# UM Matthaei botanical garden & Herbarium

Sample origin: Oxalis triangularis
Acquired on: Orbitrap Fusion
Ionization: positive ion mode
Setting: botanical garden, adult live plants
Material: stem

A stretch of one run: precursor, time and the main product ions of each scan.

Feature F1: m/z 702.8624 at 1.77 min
226.951	100
362.926	19
158.964	15
90.977	10
294.938	5
430.913	5

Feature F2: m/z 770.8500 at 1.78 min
226.951	100
362.926	23
158.964	16
430.913	12
90.977	10
294.938	7

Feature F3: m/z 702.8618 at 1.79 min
226.951	100
362.926	20
158.964	16
90.977	8
294.938	6
430.914	5

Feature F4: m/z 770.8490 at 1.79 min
226.951	100
362.926	40
430.913	25
158.964	11
294.938	10

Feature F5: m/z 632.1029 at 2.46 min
308.041	100
290.031	81
454.080	35
436.069	33
236.057	30
164.055	20
337.168	14
337.207	10
418.062	10
219.030	8
427.490	7
595.028	6
468.218	6
382.810	6
565.088	6
379.453	6
543.783	5

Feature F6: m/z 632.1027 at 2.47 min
308.041	100
290.031	68
436.069	39
454.081	38
236.057	25
164.055	23
418.060	12
219.029	10
337.198	10
337.158	9
218.046	6
496.463	6
239.279	4

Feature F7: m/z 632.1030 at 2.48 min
308.041	100
290.031	68
436.069	31
454.079	29
236.057	28
164.055	22
218.047	12
219.030	10
418.059	9

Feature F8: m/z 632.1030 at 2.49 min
308.041	100
290.031	66
454.079	31
236.056	28
436.069	25
164.055	20
218.046	14
337.164	9
418.058	8
337.203	7
291.017	6
427.483	6
492.398	4

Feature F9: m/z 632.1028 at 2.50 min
308.041	100
290.031	63
436.070	31
454.081	29
164.055	24
236.057	23
337.181	13
418.061	12
218.047	9
219.030	6
337.141	6
350.938	4
337.218	4
233.765	4
447.727	4

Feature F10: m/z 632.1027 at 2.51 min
308.041	100
290.031	72
436.071	38
236.056	33
454.081	26
164.055	24
337.173	13
418.060	13
218.047	10
219.030	9
291.015	8
374.442	6
576.954	6
337.234	6
261.822	5
272.704	5
216.953	5
356.200	5
488.078	5
120.124	4
155.119	4

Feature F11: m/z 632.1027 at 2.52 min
308.042	100
290.031	68
454.080	38
436.069	33
236.057	31
164.056	21
337.163	17
418.058	13
218.048	11
337.201	9
337.230	9
546.097	7
179.965	7
374.015	6
218.167	6
182.797	6
236.257	5
51.933	4

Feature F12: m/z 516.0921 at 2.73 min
250.036	100
106.050	15
178.052	12
337.183	11
337.145	7
272.753	6
232.026	5
427.460	5
338.065	5
399.909	4
137.933	4

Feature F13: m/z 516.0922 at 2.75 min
250.036	100
106.050	25
337.181	20
178.051	12
267.002	6
269.754	6

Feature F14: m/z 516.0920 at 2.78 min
250.036	100
106.050	19
337.179	17
233.009	8
232.026	6
358.774	6
178.052	6
105.053	5
337.140	5
161.025	5
169.799	5
162.993	4

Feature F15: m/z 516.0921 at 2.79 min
250.036	100
106.050	16
178.051	12
337.183	8
427.483	6
337.219	6
483.184	5
325.853	5
497.767	5
148.986	5
161.026	5
374.799	4
448.411	4

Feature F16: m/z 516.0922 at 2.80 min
250.036	100
106.050	16
337.124	11
178.051	11
233.010	7
427.373	5
337.090	5
235.128	4
337.247	4

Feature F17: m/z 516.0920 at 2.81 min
250.036	100
106.050	15
178.051	11
337.174	10
337.209	9
337.322	7
233.009	6
401.784	6
202.861	5

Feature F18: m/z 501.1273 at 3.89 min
327.075	100
309.063	29
455.123	17
395.101	9
237.029	8
337.155	7
473.135	5
337.193	5

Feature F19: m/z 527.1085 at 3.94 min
191.029	100
62.982	83
181.049	13
399.062	7
359.068	6
231.023	5
403.949	4
271.013	4
137.059	4
396.906	4

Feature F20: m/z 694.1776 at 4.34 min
459.109	100
605.168	27
441.100	11
476.481	6

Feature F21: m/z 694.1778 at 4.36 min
459.109	100
605.162	34
441.100	13
339.067	8
348.887	5

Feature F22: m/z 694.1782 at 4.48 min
459.109	100
483.108	33
605.165	32
337.083	17
441.097	12
339.068	8
337.047	8
337.134	8
543.129	6
353.261	5
69.071	5

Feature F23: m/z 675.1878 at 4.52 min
675.189	100
613.188	43
459.109	12
337.091	11
337.056	7
165.048	6
329.086	5
337.145	4
51.049	4
183.052	4
198.061	4
337.130	4
140.836	4
132.969	4
95.998	4
58.049	3
51.033	3

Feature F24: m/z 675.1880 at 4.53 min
675.189	100
613.188	36
459.108	13
337.075	13
337.112	7
181.049	7
349.224	6
100.869	6
94.055	5

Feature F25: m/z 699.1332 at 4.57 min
553.075	100
699.136	46
433.031	28
535.067	26
337.083	15
481.092	11
337.120	9
90.054	7
579.094	7
570.325	7
339.711	7
337.175	7
62.058	5

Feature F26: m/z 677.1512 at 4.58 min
459.109	100
441.098	17
339.067	17
337.045	13
423.086	11
337.011	10
605.163	10
519.089	8
82.966	6
405.080	6
217.896	6
115.899	5
74.021	5
58.030	5
67.947	5
54.900	4

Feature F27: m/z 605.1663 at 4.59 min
459.109	100
339.067	27
441.099	26
423.088	17
605.166	10
393.076	7
363.067	6

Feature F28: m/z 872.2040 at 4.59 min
459.108	100
765.181	75
783.194	20
441.100	12
603.123	12
337.070	11
745.632	11
163.038	10
567.130	10
501.123	10
337.108	10
339.066	9
585.137	9
483.106	9
423.087	8
458.115	6
621.134	6
525.124	6
679.423	6
815.220	6
250.224	6
678.255	6

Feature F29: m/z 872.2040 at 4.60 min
459.109	100
765.182	72
783.191	22
163.039	21
525.120	13
603.133	13
423.088	13
483.108	13
339.066	12
441.098	11
585.145	10
501.119	9
567.128	8
621.141	7
381.076	7
405.079	6
458.111	5

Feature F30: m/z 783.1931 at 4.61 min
459.109	100
339.066	28
423.088	13
441.098	10
765.183	9
405.078	7
163.039	6
585.140	5
337.095	4
411.090	4
393.078	4

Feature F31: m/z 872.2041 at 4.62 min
459.109	100
765.183	69
783.191	25
163.039	24
441.099	18
603.135	17
423.086	16
339.065	14
525.121	14
585.140	10
567.129	9
483.102	9
458.113	7
501.120	7
621.142	7
381.076	5
405.076	4

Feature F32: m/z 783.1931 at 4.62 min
459.108	100
339.065	23
423.088	13
441.100	11
337.082	11
745.743	9
337.122	8
381.077	7
163.039	6
203.188	5
411.091	5
514.038	5
398.701	4
337.205	4

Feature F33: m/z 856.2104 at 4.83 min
459.109	100
749.187	85
147.044	30
767.198	24
339.067	18
525.120	14
441.099	13
605.142	12
585.141	9
629.145	9
567.129	9
587.133	8
501.118	7
423.089	7
780.391	5
713.170	5
640.855	5
393.072	4
322.126	4
405.079	4
207.129	4

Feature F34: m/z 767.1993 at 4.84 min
459.109	100
339.067	26
423.087	15
147.044	10
441.096	10
749.189	9
337.149	9
337.112	8
381.074	7
483.108	6
745.553	6
547.961	5
337.226	5
727.778	5
336.801	5
585.131	5
69.971	5
475.540	5
405.074	4

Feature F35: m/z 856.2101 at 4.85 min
459.109	100
749.188	90
147.044	37
767.202	26
339.067	19
441.099	18
605.142	17
525.119	16
423.087	15
483.105	11
567.135	9
585.141	8
405.076	8
587.138	8
678.849	7
812.993	6
309.010	6

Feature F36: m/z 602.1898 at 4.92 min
299.058	100
219.101	83
337.117	19
325.141	11
137.060	11
550.817	8
205.148	8
258.247	7
103.886	6

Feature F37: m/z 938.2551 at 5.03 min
147.044	100
181.049	68
199.060	19
127.039	13
429.102	12
165.054	10
337.124	10
337.161	8
167.034	8
309.096	8
291.085	8
745.646	6
85.029	6
145.048	5
105.018	5
427.439	5
337.076	5
507.685	5
109.028	4
209.044	4
231.048	4
626.014	4

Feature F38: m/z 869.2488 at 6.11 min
147.044	100
313.070	47
379.078	24
525.138	24
337.071	20
561.160	14
543.149	13
745.722	13
337.231	12
272.780	7
271.059	6
291.086	6
272.806	6
430.461	6
767.664	6
97.033	5
152.917	5
165.053	4

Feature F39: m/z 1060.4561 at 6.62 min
300.289	100
736.349	32
560.318	18
898.409	14
261.037	9
337.226	7
282.278	6
745.766	6

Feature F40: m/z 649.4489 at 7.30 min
223.130	100
177.088	98
253.140	53
207.099	47
193.119	33
299.183	7
269.171	5
131.106	5
424.127	4
360.000	4
337.400	4

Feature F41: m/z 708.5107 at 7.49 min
551.327	100
495.265	92
607.391	85
663.452	43
439.202	11

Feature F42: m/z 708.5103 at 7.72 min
551.327	100
495.265	94
607.390	87
663.452	59
439.202	13

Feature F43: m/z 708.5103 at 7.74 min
551.327	100
495.265	95
607.390	93
663.453	59
439.202	13

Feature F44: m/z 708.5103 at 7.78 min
551.327	100
495.265	99
607.390	94
663.452	59
439.203	15

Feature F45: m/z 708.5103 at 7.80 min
551.328	100
495.265	94
607.390	88
663.452	52
439.202	13

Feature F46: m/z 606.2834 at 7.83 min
606.283	100
547.269	19
459.217	13
519.237	9
574.255	7
546.262	5
591.257	3
505.262	2
531.238	1
460.225	1
563.269	1

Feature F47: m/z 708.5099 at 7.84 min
552.331	100
608.393	98
496.268	67
664.457	56
495.265	49
607.391	27
551.325	27
440.205	10
347.771	6
653.250	6
96.052	5
57.056	5
175.937	5
130.002	4

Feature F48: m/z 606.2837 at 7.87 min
606.283	100
547.269	18
459.217	14
519.237	10
574.256	7
546.260	6
591.261	3
505.261	2
460.226	1
531.237	1
578.288	1
461.230	1

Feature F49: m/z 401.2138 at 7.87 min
401.214	100
313.161	16
257.099	16
185.114	15
213.109	9
89.060	4
257.072	1
145.122	1

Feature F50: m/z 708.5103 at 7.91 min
551.328	100
607.390	88
495.265	87
663.452	56
439.203	12

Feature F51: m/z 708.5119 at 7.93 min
551.327	100
495.265	93
607.390	81
663.452	46
439.202	16

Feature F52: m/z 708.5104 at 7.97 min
551.327	100
495.265	98
607.390	91
663.452	52
439.202	13

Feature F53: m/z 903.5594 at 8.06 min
625.262	100
565.241	54
538.257	48
537.249	36
903.562	30
607.252	28
624.252	26
885.545	19
581.276	16
503.244	15
547.230	13
564.228	13
606.244	11
521.255	11
623.250	7
870.549	5

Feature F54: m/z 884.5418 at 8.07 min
884.540	100
608.258	34
607.253	29
605.239	29
606.245	28
545.217	25
548.237	25
547.233	24
533.217	13
534.225	7
856.538	6
852.513	5
562.257	4
580.262	4
574.219	3
579.261	3
473.196	3
517.220	2
745.750	2
530.229	2

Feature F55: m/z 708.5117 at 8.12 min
551.327	100
495.265	97
607.390	86
663.452	47
439.203	15

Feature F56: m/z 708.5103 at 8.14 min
551.328	100
495.265	98
607.390	88
663.453	54
439.203	13

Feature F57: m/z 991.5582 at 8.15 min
945.516	100
865.454	94
905.485	79
991.555	64
681.342	39
973.544	29
863.472	15
753.366	13
823.442	11
667.291	9
903.503	9
795.412	7
904.508	7
627.266	7
713.336	7
809.431	6
347.093	6
405.133	5

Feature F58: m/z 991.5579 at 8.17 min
945.517	100
905.485	75
991.552	42
865.450	32
681.345	22
973.541	19
667.289	11
347.092	8
745.719	8
945.336	8
713.330	6
547.995	5
313.387	5

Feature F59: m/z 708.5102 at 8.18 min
551.327	100
495.265	99
607.390	86
663.452	50
439.202	14

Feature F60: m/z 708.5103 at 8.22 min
551.327	100
495.265	98
607.390	88
663.452	54
439.203	12

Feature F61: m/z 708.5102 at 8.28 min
551.328	100
495.265	94
607.390	88
663.452	49
439.202	13

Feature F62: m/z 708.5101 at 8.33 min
551.327	100
495.265	97
607.390	86
663.452	50
439.203	13

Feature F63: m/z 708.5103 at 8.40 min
551.328	100
495.265	96
607.390	94
663.453	55
439.203	14

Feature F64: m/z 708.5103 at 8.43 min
551.327	100
495.265	95
607.390	82
663.452	55
439.201	12

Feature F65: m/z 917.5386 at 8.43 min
639.243	100
552.235	54
621.232	40
579.219	35
517.222	34
899.531	30
551.227	30
595.252	22
535.233	18
620.224	10
611.246	9
309.279	9
310.283	7
561.211	7
745.624	6
885.555	6
917.551	5
565.245	5
593.237	5
